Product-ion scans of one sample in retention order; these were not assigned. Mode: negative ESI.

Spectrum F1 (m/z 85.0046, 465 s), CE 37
85.0045:100 52.3722:47

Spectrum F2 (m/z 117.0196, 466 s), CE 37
73.0296:100 117.0202:18

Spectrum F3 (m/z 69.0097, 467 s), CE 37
54.0151:100 54.2575:98 54.3202:80

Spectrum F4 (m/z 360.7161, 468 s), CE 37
360.7163:100 126.9053:63 310.1045:4 64.9642:3

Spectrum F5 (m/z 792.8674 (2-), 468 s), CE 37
112.9861:100 248.9613:49 316.9492:31 384.9371:17 180.9733:13 452.9257:9

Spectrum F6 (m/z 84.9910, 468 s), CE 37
50.4933:100 51.0679:82

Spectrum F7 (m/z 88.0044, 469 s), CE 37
58.1443:100 75.8998:95 57.1617:94

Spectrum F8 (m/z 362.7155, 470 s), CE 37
362.7166:100 126.9054:90 187.7865:6 269.2875:5

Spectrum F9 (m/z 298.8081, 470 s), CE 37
126.9053:100 94.9255:89 222.4507:51 65.6806:46 51.9122:40 155.2514:40 52.2719:36 80.3167:34

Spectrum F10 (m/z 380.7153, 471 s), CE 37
126.9054:100 380.7158:15

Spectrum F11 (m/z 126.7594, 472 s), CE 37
126.9054:100

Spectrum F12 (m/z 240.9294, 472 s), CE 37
104.9540:100 127.4900:8 62.4684:8 65.4069:8 60.5999:7 104.6352:7 56.3254:7 71.3371:7 56.6144:7 61.0498:6

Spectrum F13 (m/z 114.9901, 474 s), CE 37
72.4039:100 110.9683:62

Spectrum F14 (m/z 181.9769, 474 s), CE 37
112.9863:100 167.6034:64 70.7166:64 66.6591:63 78.0105:62 98.7348:57 108.3909:57 96.1060:56 57.3368:52 62.8566:51

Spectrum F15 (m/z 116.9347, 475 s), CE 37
116.9349:100 73.0297:42 59.0150:5

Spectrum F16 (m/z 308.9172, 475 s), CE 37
104.9542:100 112.9858:8 234.2948:8 136.0366:6 244.1291:6 254.8415:6 240.8591:5 61.0806:5

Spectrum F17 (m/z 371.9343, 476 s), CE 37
126.9055:100

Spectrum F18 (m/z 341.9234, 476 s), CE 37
126.9055:100 144.8739:3 124.3312:3 137.2089:3 160.3701:3 119.4667:3 156.3746:3 52.8326:2

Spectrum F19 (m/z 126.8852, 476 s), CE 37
126.9054:100

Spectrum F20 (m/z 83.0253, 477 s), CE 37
83.0255:100 65.0542:10

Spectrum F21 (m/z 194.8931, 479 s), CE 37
126.9054:100 194.8932:4

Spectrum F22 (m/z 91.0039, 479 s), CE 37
72.4013:100 73.5160:63 51.3145:60

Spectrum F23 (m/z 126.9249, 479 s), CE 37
126.9054:100 127.0518:1

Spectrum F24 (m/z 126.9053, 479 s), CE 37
126.9054:100

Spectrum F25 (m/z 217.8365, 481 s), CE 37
217.8367:100 126.9055:52 84.1486:4 175.2374:4 70.6471:4 76.5228:4 93.2380:4 56.4846:4

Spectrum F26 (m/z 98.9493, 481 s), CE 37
98.9493:100 82.9544:4

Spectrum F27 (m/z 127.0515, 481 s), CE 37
126.9054:100

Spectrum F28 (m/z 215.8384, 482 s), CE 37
215.8383:100 126.9053:46 72.6962:2 124.3076:2 55.7838:2 199.6651:2 101.5578:1 63.3175:1

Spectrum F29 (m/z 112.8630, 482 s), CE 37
68.9959:100 84.9911:46 94.0743:24 87.0689:24 53.0179:24 73.0313:21 81.0292:21 56.9383:20

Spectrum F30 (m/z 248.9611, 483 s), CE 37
112.9859:100 98.9492:2

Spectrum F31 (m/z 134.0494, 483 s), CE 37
134.0478:100 107.0367:32 92.0257:9 85.7757:7 59.6260:5

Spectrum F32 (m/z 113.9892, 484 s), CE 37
72.2733:100 50.5244:70 95.1911:65 110.2873:64

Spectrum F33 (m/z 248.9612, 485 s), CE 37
112.9862:100 113.9897:85 74.0074:17 199.8961:17

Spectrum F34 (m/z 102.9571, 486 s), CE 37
59.0139:100 70.4384:69 97.3827:18 54.2278:6 52.3983:5 68.9281:5

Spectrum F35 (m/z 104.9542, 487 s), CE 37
71.7532:100 101.5951:74 56.2142:57

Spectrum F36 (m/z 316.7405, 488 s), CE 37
112.9860:100 316.7405:12 180.9737:6

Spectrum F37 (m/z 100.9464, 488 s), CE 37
100.9464:100 84.9515:4 57.0344:1

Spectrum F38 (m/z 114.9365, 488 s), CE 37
114.9367:100 90.2838:3 102.3506:2 50.1283:2

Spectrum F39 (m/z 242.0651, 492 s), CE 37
102.0564:100 174.0774:38 71.8441:15 71.8409:12 170.0429:10 107.1966:9 55.8875:8 61.7543:8 64.1250:8

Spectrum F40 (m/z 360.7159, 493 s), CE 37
360.7169:100 126.9055:65 124.3691:4 135.4666:4 86.0458:4 93.4451:3 65.3839:3 100.7336:3 105.6971:3

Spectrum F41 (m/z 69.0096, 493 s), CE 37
69.0098:100 57.6473:60 51.1382:57

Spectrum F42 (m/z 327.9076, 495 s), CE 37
126.9055:100

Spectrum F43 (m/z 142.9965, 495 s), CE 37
75.0089:100 63.9238:11 107.0772:10 88.8879:9 116.0965:9

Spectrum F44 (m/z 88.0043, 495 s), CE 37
50.6570:100

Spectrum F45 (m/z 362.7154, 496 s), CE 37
362.7164:100 126.9055:83 259.9067:5 107.8791:4

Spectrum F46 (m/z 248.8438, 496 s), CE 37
112.9860:100 98.9493:6

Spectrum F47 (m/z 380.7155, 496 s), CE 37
126.9054:100 380.7157:11

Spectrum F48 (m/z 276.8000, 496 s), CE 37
126.9054:100 276.8004:84

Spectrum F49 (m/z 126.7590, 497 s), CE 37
126.9053:100

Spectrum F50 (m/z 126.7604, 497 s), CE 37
126.9054:100

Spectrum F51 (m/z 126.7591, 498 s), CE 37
126.9054:100

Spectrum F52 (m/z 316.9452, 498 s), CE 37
112.9861:100 180.9736:5 126.9055:4

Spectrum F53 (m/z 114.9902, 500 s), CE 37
63.3172:100 64.7654:94 64.9035:93

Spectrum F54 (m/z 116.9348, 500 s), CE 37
116.9352:100 73.0296:46 70.9037:37 115.1240:5 97.0132:5

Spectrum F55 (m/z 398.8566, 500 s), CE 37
126.9053:100 194.8932:79 112.9865:6 116.0562:5 246.1484:5

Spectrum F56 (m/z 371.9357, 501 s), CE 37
126.9054:100 71.6741:3

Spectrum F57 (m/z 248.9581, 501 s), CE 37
112.9859:100 98.9492:12 71.0003:4

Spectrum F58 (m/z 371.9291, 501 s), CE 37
126.9054:100

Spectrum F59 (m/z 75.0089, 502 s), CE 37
75.0089:100 72.9933:9 71.1205:4

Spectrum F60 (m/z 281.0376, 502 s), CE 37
145.0622:100 213.0500:38 247.7934:8 167.0517:8 59.0179:8 114.0629:8 62.9968:7

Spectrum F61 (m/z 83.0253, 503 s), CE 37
83.0253:100 70.7774:65 79.0391:10 66.1057:10 73.0987:8

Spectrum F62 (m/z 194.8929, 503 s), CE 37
126.9055:100 194.8929:4

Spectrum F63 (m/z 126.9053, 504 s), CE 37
126.9054:100 70.9692:1

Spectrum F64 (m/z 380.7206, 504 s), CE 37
126.9054:100 380.7157:12

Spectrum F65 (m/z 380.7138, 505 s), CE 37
126.9054:100 380.7160:12

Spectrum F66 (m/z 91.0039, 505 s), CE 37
88.1673:100 54.2299:98 72.6267:95 78.8236:94 51.1627:93

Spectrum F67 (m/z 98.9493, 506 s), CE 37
98.9492:100 82.9543:5 70.6030:1

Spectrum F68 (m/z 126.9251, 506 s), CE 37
126.9055:100

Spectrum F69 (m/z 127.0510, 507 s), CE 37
126.9053:100

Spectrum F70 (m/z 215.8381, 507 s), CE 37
215.8384:100 126.9054:53 72.6954:2 72.6989:2 62.4670:2 72.7698:2 58.2523:2 72.2312:2 128.9841:2 56.8430:1

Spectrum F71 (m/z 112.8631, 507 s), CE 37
68.9959:100 84.9911:80 90.3125:14 54.5665:14 51.9657:13 79.8199:13 68.6783:13

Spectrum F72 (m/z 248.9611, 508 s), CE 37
112.9861:100 98.9494:21 70.9684:5

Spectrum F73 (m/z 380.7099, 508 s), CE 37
126.9055:100

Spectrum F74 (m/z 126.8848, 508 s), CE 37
126.9055:100 127.0517:1

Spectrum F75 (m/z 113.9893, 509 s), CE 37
72.6894:100 88.0869:73 64.0842:67 58.3342:60 58.3373:60 62.6792:55 58.5780:55

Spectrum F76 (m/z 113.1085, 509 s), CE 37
68.9958:100 84.9909:58 72.2732:23 70.7835:11

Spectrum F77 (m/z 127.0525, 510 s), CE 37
126.9054:100

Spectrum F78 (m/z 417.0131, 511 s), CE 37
213.0499:100 145.0628:58 112.9858:53 127.0524:13 167.0442:8 90.0604:8 109.0404:8 105.0630:7 235.0352:7 74.0916:7

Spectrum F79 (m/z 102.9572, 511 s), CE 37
59.0139:100 52.9823:6 80.0875:6 85.9034:6

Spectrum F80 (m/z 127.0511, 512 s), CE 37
126.9054:100

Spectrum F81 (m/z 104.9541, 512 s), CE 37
72.2702:100 86.7565:92 54.2032:79 50.2299:77 51.7418:76 90.6423:76 63.1920:76 64.4827:75 54.9241:73

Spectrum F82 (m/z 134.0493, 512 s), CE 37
134.0480:100 107.0367:23 92.0260:5 60.5680:5 73.5189:4 76.3746:4 56.4010:4 88.1352:4 60.3976:4

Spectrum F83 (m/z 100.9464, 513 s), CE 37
100.9463:100 84.9515:4 71.2401:2

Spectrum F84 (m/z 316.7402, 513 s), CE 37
112.9860:100 316.7405:37 126.9055:10

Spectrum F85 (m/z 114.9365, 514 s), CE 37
114.9367:100 103.3352:3 72.5282:2 88.3843:2 73.4463:2 65.2872:2 67.7304:2

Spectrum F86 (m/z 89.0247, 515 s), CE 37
89.0246:100 57.9753:44 56.7180:38

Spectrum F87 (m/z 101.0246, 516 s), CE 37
84.9515:100

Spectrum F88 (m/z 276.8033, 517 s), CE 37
126.9054:100 276.8001:93

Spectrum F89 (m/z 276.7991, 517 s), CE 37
126.9055:100 276.8003:79

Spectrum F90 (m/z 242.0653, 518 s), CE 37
102.0561:100 174.0779:46 170.0440:44 203.8760:8

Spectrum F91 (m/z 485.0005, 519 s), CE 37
112.9861:100 213.0499:65 145.0625:64 303.0198:11 103.9229:10 321.8444:9 126.8732:9 377.3759:9

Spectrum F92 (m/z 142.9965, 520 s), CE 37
75.0089:100 139.9503:11 103.1404:11 119.1415:10 59.0107:9

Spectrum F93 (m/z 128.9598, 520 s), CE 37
93.9066:100 65.8848:92 85.9556:89 89.0243:87 96.9944:87 114.0777:86 124.1000:86 88.1060:84 120.1618:82 123.1539:82

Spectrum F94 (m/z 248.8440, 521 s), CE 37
112.9860:100 98.9494:39 248.8436:6 71.0374:5 126.9056:4

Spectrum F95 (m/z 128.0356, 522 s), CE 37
128.0358:100 71.1872:11 61.5524:9 61.4892:8

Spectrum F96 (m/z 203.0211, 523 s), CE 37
145.0623:100 71.8833:12 127.0520:7 153.0885:7

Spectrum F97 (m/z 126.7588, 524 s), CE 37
126.9054:100 127.0479:1

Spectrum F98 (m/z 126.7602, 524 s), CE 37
126.9054:100 126.7569:1 127.0488:1

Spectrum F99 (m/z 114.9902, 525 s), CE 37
72.3621:100 59.6323:71 74.4211:58

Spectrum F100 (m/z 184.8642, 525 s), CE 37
126.9054:100 184.8642:45 141.5894:5 65.7809:5 54.5510:5 66.7430:5 151.6949:5 81.5521:4 55.3954:4

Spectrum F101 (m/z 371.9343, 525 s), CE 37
126.9054:100

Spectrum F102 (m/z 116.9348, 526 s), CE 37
116.9348:100 73.0296:28 71.8444:6 71.8477:4 61.2895:4 61.7129:4

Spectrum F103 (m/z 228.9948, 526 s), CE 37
217.8751:100 96.7364:95 59.5989:94 95.2857:91 63.7219:81

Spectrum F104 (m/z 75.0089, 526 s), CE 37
75.0090:100 72.9933:7

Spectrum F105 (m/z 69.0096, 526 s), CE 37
52.2775:100

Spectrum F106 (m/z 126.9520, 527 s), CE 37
126.9054:100 127.0518:1

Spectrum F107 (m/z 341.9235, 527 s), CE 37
126.9055:100 56.3817:8 269.3094:8 101.0760:6

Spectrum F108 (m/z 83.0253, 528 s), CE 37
83.0253:100 80.9317:7 51.6502:7

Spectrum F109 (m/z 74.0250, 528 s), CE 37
74.0251:100 66.0957:26 53.4323:25 54.3391:23

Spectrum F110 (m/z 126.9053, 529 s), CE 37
126.9054:100 127.0496:1

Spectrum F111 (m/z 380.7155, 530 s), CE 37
126.9054:100 380.7156:10

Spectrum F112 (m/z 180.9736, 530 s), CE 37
112.9861:100 71.6565:6 71.6601:3 59.5070:3 168.4244:2 81.5197:2 100.3998:2 97.2091:2

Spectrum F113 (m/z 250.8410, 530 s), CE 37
100.9463:100 250.8419:10 126.9053:8 69.9155:5 99.0127:4 71.0015:4

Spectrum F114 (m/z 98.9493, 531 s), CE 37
98.9494:100 82.9544:4

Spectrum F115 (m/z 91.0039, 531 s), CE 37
82.8395:100 71.9259:91 60.8535:80

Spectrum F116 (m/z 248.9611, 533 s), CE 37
112.9859:100 98.9493:87 126.9051:8 71.9781:4

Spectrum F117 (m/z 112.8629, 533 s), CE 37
68.9960:100 84.9911:16 104.7003:12 62.2455:11

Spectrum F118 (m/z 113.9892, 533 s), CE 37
70.9980:100 105.4494:18 51.4159:14 63.5225:13 60.3033:13

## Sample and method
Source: Mus musculus
Instrument: Thermo Q Exactive Plus Orbitrap
Time: 60 min after glutamine
Genotype: wild type
Treatment: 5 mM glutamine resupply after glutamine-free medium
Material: primary hepatocytes
Sample: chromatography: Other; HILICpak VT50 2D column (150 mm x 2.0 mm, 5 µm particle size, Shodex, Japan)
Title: GLS2KO vs WT mouse hepatocytes
